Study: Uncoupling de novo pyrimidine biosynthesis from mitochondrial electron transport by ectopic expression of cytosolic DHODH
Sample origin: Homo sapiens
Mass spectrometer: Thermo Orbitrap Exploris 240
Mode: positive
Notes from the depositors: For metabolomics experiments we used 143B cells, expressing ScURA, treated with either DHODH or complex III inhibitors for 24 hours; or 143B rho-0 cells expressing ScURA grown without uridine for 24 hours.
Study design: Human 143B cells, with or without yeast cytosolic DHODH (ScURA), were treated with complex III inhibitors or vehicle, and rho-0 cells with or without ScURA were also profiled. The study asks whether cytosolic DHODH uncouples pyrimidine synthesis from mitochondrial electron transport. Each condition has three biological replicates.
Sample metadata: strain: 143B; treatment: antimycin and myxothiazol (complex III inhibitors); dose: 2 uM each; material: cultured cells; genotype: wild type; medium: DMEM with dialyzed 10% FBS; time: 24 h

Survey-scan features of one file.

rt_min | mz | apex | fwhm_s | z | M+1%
14.81 | 528.714 | 9.3e4 | 7 | - | -
14.82 | 298.814 | 1.1e6 | 10 | - | -
14.82 | 466.778 | 4.1e5 | 8 | - | -
14.82 | 300.812 | 3.2e5 | 9 | - | -
14.82 | 160.897 | 2.4e5 | 6 | - | -
14.82 | 444.796 | 2.3e5 | 9 | - | -
14.82 | 354.780 | 1.8e5 | 7 | - | -
14.82 | 384.794 | 1.8e5 | 9 | - | -
14.82 | 122.945 | 1.6e5 | 10 | - | -
14.82 | 232.842 | 1.5e5 | 9 | - | -
14.82 | 598.785 | 1.5e5 | 11 | - | -
14.82 | 632.680 | 1.4e5 | 7 | - | -
14.82 | 606.753 | 1.3e5 | 6 | - | -
14.82 | 468.776 | 1.3e5 | 8 | - | -
14.82 | 610.699 | 1.2e5 | 7 | - | -
14.82 | 749.726 | 1.2e5 | 4 | - | -
14.82 | 180.871 | 1.2e5 | 10 | - | -
14.82 | 312.821 | 1.1e5 | 8 | - | -
14.82 | 446.794 | 1.1e5 | 4 | - | -
14.82 | 398.770 | 1.1e5 | 7 | - | -
14.82 | 360.814 | 1.1e5 | 7 | - | -
14.82 | 566.734 | 1.0e5 | 7 | - | -
14.82 | 592.777 | 9.9e4 | 6 | - | -
14.82 | 422.750 | 8.4e4 | 5 | - | -
14.82 | 268.139 | 7.9e4 | 491 | - | -
14.84 | 178.873 | 1.1e6 | 9 | - | -
14.84 | 296.847 | 3.2e5 | 13 | - | -
14.84 | 161.905 | 3.1e5 | 12 | - | -
14.84 | 286.874 | 1.4e5 | 10 | - | -
14.84 | 87.044 | 8.5e4 | 12 | - | -
14.85 | 236.909 | 6.3e5 | 18 | - | -
14.85 | 258.891 | 5.7e5 | 22 | - | -
14.85 | 274.865 | 2.6e5 | 15 | - | -
14.85 | 332.162 | 2.4e5 | 28 | - | -
14.85 | 160.906 | 2.0e5 | 9 | - | -
14.85 | 420.752 | 1.7e5 | 6 | - | -
14.85 | 252.883 | 1.7e5 | 12 | - | -
14.85 | 277.095 | 1.1e5 | 17 | - | -
14.85 | 358.821 | 1.1e5 | 13 | - | -
14.85 | 356.778 | 8.0e4 | 5 | - | -
14.87 | 250.051 | 7.6e5 | 26 | 1 | 7
14.87 | 243.981 | 1.4e5 | 23 | - | -
14.87 | 334.803 | 7.9e4 | 7 | - | -
14.88 | 160.907 | 1.2e5 | 6 | - | -
14.88 | 232.040 | 9.1e4 | 12 | - | -
14.92 | 214.927 | 1.2e5 | 18 | - | -
14.92 | 136.062 | 1.1e5 | 440 | - | -
15.09 | 568.785 | 2.1e5 | 31 | - | -
15.10 | 171.113 | 1.0e6 | 23 | - | -
15.12 | 261.121 | 1.0e5 | 43 | - | -
15.12 | 608.778 | 7.9e4 | 32 | - | -
15.14 | 630.785 | 1.0e5 | 29 | - | -
15.14 | 674.749 | 9.2e4 | 14 | - | -
15.15 | 316.188 | 1.2e5 | 38 | - | -
15.15 | 692.785 | 1.2e5 | 26 | - | -
15.17 | 402.882 | 3.8e5 | 29 | - | -
15.17 | 548.865 | 1.3e5 | 26 | - | -
15.18 | 424.864 | 3.9e5 | 30 | - | -
15.18 | 526.883 | 1.6e5 | 26 | - | -
15.18 | 632.848 | 1.3e5 | 26 | - | -
15.18 | 344.148 | 8.8e4 | 29 | - | -
15.18 | 704.807 | 8.0e4 | 6 | - | -
15.20 | 464.883 | 1.4e5 | 31 | - | -
15.21 | 508.847 | 1.8e5 | 27 | - | -
15.21 | 654.830 | 1.4e5 | 25 | - | -
15.21 | 841.701 | 7.7e4 | 12 | - | -
15.23 | 552.811 | 2.7e5 | 23 | - | -
15.23 | 570.847 | 1.9e5 | 27 | - | -
15.23 | 358.893 | 1.4e5 | 29 | - | -
15.23 | 592.829 | 1.3e5 | 26 | - | -
15.23 | 676.812 | 1.2e5 | 23 | - | -
15.23 | 636.793 | 9.7e4 | 25 | - | -
15.25 | 171.113 | 1.1e6 | 7 | - | -
15.25 | 380.875 | 7.7e5 | 28 | - | -
15.25 | 446.846 | 5.9e5 | 25 | 1 | 6
15.25 | 486.839 | 2.9e5 | 25 | - | -
15.25 | 530.829 | 1.5e5 | 23 | - | -
15.25 | 685.282 | 1.2e5 | 25 | 1 | 35
15.25 | 716.830 | 1.2e5 | 24 | - | -
15.25 | 614.811 | 1.1e5 | 23 | - | -
15.25 | 592.804 | 9.8e4 | 24 | - | -
15.25 | 738.812 | 8.3e4 | 22 | - | -
15.25 | 658.775 | 8.1e4 | 23 | - | -
15.26 | 486.865 | 2.3e5 | 30 | - | -
15.43 | 392.845 | 1.8e5 | 43 | - | -
15.45 | 560.810 | 7.7e4 | 41 | - | -
15.54 | 516.846 | 9.6e4 | 48 | - | -
15.56 | 476.828 | 7.8e4 | 39 | - | -
15.59 | 538.828 | 1.1e5 | 45 | - | -
15.59 | 554.802 | 8.4e4 | 27 | - | -
15.61 | 432.864 | 8.7e4 | 48 | - | -
15.62 | 370.863 | 1.6e5 | 50 | - | -
15.62 | 454.846 | 1.2e5 | 46 | - | -
15.67 | 171.113 | 1.2e6 | 25 | - | -
15.67 | 326.873 | 3.4e5 | 46 | - | -
15.67 | 147.168 | 1.3e5 | 77 | - | -
15.69 | 198.953 | 1.3e6 | 4 | - | -
15.69 | 386.837 | 9.7e4 | 38 | - | -
15.69 | 470.820 | 9.4e4 | 27 | - | -
15.70 | 304.892 | 9.6e4 | 51 | - | -
15.72 | 492.802 | 7.8e4 | 29 | - | -
15.73 | 286.881 | 5.4e5 | 54 | - | -
15.73 | 342.847 | 2.0e5 | 35 | - | -
15.73 | 408.819 | 1.0e5 | 35 | - | -
15.75 | 302.855 | 2.9e5 | 34 | - | -
15.77 | 348.881 | 1.6e5 | 57 | - | -
15.78 | 146.165 | 1.2e6 | 21 | - | -
15.78 | 584.784 | 7.5e4 | 28 | - | -
15.83 | 500.801 | 1.1e5 | 29 | - | -
15.83 | 364.855 | 8.3e4 | 36 | - | -
15.83 | 322.890 | 7.6e4 | 38 | - | -
15.84 | 568.809 | 8.9e4 | 27 | - | -
15.86 | 264.899 | 9.6e5 | 61 | - | -
15.86 | 484.827 | 1.7e5 | 29 | - | -
15.86 | 546.827 | 1.3e5 | 31 | - | -
15.88 | 280.873 | 4.6e5 | 37 | - | -
15.88 | 462.845 | 4.1e5 | 36 | - | -
15.88 | 296.847 | 8.9e4 | 32 | - | -
15.88 | 562.801 | 8.2e4 | 26 | - | -
15.91 | 194.085 | 8.9e5 | 39 | - | -
15.91 | 478.819 | 2.4e5 | 26 | - | -
15.92 | 258.891 | 4.6e5 | 40 | - | -
15.92 | 456.837 | 2.5e5 | 35 | - | -
15.92 | 118.086 | 1.0e5 | 241 | - | -
15.94 | 682.774 | 1.0e5 | 26 | - | -
15.95 | 175.096 | 9.7e4 | 230 | - | -
15.97 | 194.084 | 9.9e5 | 4 | - | -
15.97 | 236.909 | 4.1e5 | 49 | - | -
15.98 | 660.792 | 1.4e5 | 32 | - | -
15.98 | 676.766 | 7.9e4 | 20 | - | -
16.03 | 440.863 | 5.5e5 | 41 | - | -
16.03 | 434.855 | 2.5e5 | 41 | - | -
16.03 | 632.802 | 8.6e4 | 30 | - | -
16.05 | 654.784 | 8.2e4 | 30 | - | -
16.06 | 638.809 | 1.8e5 | 35 | - | -
16.06 | 610.820 | 9.9e4 | 29 | - | -
16.08 | 616.827 | 2.4e5 | 51 | - | -
16.11 | 418.881 | 7.5e5 | 62 | - | -
16.11 | 412.873 | 2.6e5 | 47 | - | -
16.16 | 792.793 | 8.4e4 | 38 | - | -
16.17 | 214.927 | 1.5e5 | 62 | - | -
16.17 | 156.077 | 8.5e4 | 63 | - | -
16.19 | 594.845 | 3.4e5 | 91 | - | -
16.24 | 280.914 | 8.3e4 | 127 | - | -
16.25 | 256.175 | 1.1e5 | 267 | - | -
16.25 | 178.975 | 1.0e5 | 94 | - | -
16.25 | 588.838 | 9.4e4 | 38 | - | -
16.27 | 390.891 | 9.5e4 | 58 | - | -
16.31 | 212.098 | 1.8e5 | 8 | - | -
16.35 | 396.899 | 1.1e6 | 107 | 1 | 4
16.35 | 418.869 | 8.7e4 | 85 | - | -
16.44 | 748.829 | 1.7e5 | 44 | - | -
16.45 | 257.948 | 1.2e5 | 100 | - | -
16.45 | 177.974 | 8.4e4 | 80 | - | -
16.49 | 572.863 | 5.1e5 | 83 | - | -
16.49 | 770.811 | 1.4e5 | 59 | - | -
16.53 | 158.961 | 1.3e5 | 98 | - | -
16.55 | 176.974 | 1.4e5 | 6 | - | -
16.55 | 148.097 | 1.0e5 | 233 | - | -
16.56 | 235.966 | 2.2e5 | 89 | - | -
16.58 | 550.881 | 6.9e5 | 67 | - | -
16.58 | 190.107 | 4.9e5 | 189 | - | -
16.61 | 195.123 | 6.0e5 | 414 | - | -
16.61 | 420.857 | 1.1e5 | 100 | - | -
16.64 | 212.099 | 2.0e5 | 5 | - | -
16.66 | 193.998 | 1.0e6 | 105 | - | -
16.66 | 285.200 | 1.1e5 | 90 | - | -
16.66 | 594.832 | 9.3e4 | 53 | - | -
16.67 | 239.149 | 4.2e5 | 478 | - | -
16.70 | 726.846 | 1.7e5 | 57 | - | -
16.73 | 86.060 | 1.2e5 | 487 | - | -
16.73 | 212.088 | 8.3e4 | 38 | - | -
16.75 | 255.945 | 1.9e5 | 76 | - | -
16.75 | 214.099 | 9.5e4 | 84 | - | -
16.75 | 299.258 | 8.0e4 | 194 | - | -
16.77 | 239.139 | 1.1e6 | 252 | 1 | 12
16.78 | 284.197 | 6.9e5 | 109 | - | -
16.78 | 214.091 | 5.3e5 | 99 | - | -
16.78 | 257.978 | 2.7e5 | 94 | - | -
16.78 | 280.994 | 2.6e5 | 94 | - | -
16.78 | 257.153 | 1.2e5 | 71 | - | -
16.80 | 123.040 | 1.9e5 | 144 | - | -
16.80 | 239.967 | 1.5e5 | 94 | - | -
16.80 | 704.863 | 1.2e5 | 29 | - | -
16.80 | 374.905 | 1.1e5 | 50 | - | -
16.81 | 396.887 | 1.8e5 | 78 | - | -
16.81 | 212.089 | 9.3e4 | 47 | - | -
16.81 | 574.839 | 8.8e4 | 54 | - | -
16.83 | 195.088 | 1.7e5 | 100 | - | -
16.83 | 259.966 | 9.7e4 | 83 | - | -
16.83 | 393.920 | 8.4e4 | 64 | - | -
16.84 | 212.099 | 2.2e5 | 4 | - | -
16.86 | 264.899 | 6.1e5 | 4 | - | -
16.86 | 286.881 | 2.9e5 | 7 | - | -
16.86 | 462.845 | 2.6e5 | 4 | - | -
16.86 | 638.810 | 1.5e5 | 4 | - | -
16.88 | 271.227 | 1.6e5 | 181 | - | -
16.89 | 104.071 | 9.6e5 | 203 | - | -
16.89 | 213.098 | 9.3e5 | 102 | - | -
16.89 | 572.850 | 1.2e5 | 65 | - | -
